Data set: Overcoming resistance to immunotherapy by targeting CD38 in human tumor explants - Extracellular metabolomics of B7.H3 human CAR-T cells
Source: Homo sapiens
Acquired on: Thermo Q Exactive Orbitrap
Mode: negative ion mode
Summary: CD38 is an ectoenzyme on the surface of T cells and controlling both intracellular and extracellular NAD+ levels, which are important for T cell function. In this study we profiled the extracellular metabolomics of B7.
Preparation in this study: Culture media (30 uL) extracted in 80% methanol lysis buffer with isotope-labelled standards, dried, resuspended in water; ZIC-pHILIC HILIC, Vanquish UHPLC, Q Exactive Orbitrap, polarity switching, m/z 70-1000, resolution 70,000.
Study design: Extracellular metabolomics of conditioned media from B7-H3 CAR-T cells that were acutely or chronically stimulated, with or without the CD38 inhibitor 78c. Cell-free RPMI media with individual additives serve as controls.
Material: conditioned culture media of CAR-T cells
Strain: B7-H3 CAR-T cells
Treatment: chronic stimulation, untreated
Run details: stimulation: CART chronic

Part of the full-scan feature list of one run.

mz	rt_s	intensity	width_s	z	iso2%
326.988	645	4.6e5	9	-	-
237.902	645	4.5e5	8	-	-
296.869	645	4.4e5	13	-	-
572.790	645	4.4e5	8	-	-
716.764	645	2.8e5	10	-	-
412.869	646	1.7e6	12	-	-
316.868	646	1.5e6	10	-	-
394.846	646	1.3e6	10	-	-
194.954	646	1.3e6	9	-	-
134.943	646	1.1e6	12	-	-
441.079	646	1.0e6	8	-	-
397.889	646	9.6e5	14	-	-
202.932	646	9.6e5	12	-	-
539.055	646	8.3e5	8	-	-
175.946	646	8.2e5	13	-	-
458.853	646	7.6e5	12	-	-
732.724	646	7.2e5	8	-	-
232.902	646	6.5e5	17	-	-
256.910	646	4.9e5	13	-	-
220.942	646	4.2e5	9	-	-
276.885	646	4.1e5	8	-	-
238.899	646	3.6e5	9	-	-
495.866	646	3.5e5	12	-	-
326.004	646	3.4e5	10	-	-
346.852	646	3.2e5	8	-	-
173.057	646	3.1e5	10	-	-
194.872	646	3.0e5	12	-	-
706.815	646	2.9e5	9	-	-
259.022	648	3.0e6	19	-	-
172.025	648	2.7e6	12	1	-
343.102	648	2.3e6	10	-	-
198.917	648	2.0e6	16	-	-
314.880	648	1.7e6	13	-	-
356.999	648	1.1e6	9	-	-
103.003	648	9.9e5	14	-	-
474.812	648	9.2e5	10	-	-
194.958	648	8.9e5	9	-	-
110.024	648	8.8e5	28	-	-
330.879	648	8.3e5	14	-	-
428.856	648	8.0e5	14	-	-
195.950	648	7.8e5	10	-	-
618.786	648	5.8e5	10	-	-
246.128	648	5.5e5	8	-	-
554.779	648	5.3e5	10	-	-
181.071	648	5.1e5	30	-	-
518.819	648	4.3e5	8	-	-
298.858	648	4.0e5	10	-	-
296.894	648	3.7e5	13	-	-
86.025	649	1.7e6	13	-	-
311.037	649	1.7e6	10	-	-
126.019	649	5.5e5	23	-	-
156.936	649	5.1e5	10	-	-
308.057	649	4.4e5	14	-	-
167.046	649	3.9e5	22	-	-
526.832	649	3.7e5	12	-	-
182.046	649	2.9e5	22	-	-
104.035	650	2.6e6	28	-	-
234.913	650	6.8e5	27	-	-
337.088	650	6.7e5	24	-	-
534.804	650	5.6e5	19	-	-
170.046	650	4.0e5	21	-	-
114.019	651	6.5e5	32	-	-
226.035	651	5.3e5	8	-	-
333.059	652	1.3e6	9	-	-
142.014	652	6.4e5	15	-	-
206.030	652	6.0e5	14	-	-
136.962	652	5.7e5	28	-	-
216.051	652	5.0e5	14	-	-
358.887	652	2.9e5	23	-	-
114.056	653	1.8e6	36	-	-
461.044	653	1.1e6	10	-	-
113.035	653	9.9e5	24	-	-
118.951	653	9.1e5	29	-	-
179.046	653	7.6e5	9	-	-
142.051	653	6.8e5	88	-	-
230.991	653	6.8e5	9	-	-
221.060	653	6.6e5	9	-	-
376.020	653	5.4e5	8	-	-
236.041	653	5.1e5	13	-	-
200.943	653	3.2e5	30	-	-
154.014	653	2.9e5	32	-	-
333.027	654	2.4e6	8	1	-
282.966	654	2.2e6	8	-	-
377.017	654	2.0e6	9	1	-
351.037	654	2.0e6	8	1	-
274.025	654	1.8e6	7	-	-
349.022	654	1.7e6	9	-	-
215.032	654	1.4e6	12	-	-
395.027	654	1.3e6	9	1	-
318.015	654	1.1e6	7	-	-
443.034	654	1.0e6	10	-	-
332.030	654	5.8e5	10	-	-
380.944	654	5.2e5	7	-	-
350.041	654	5.1e5	9	-	-
189.004	654	4.5e5	10	-	-
348.025	654	4.4e5	8	-	-
237.980	654	4.1e5	9	-	-
394.031	654	3.9e5	9	-	-
177.040	654	3.5e5	15	-	-
168.991	654	3.2e5	8	-	-
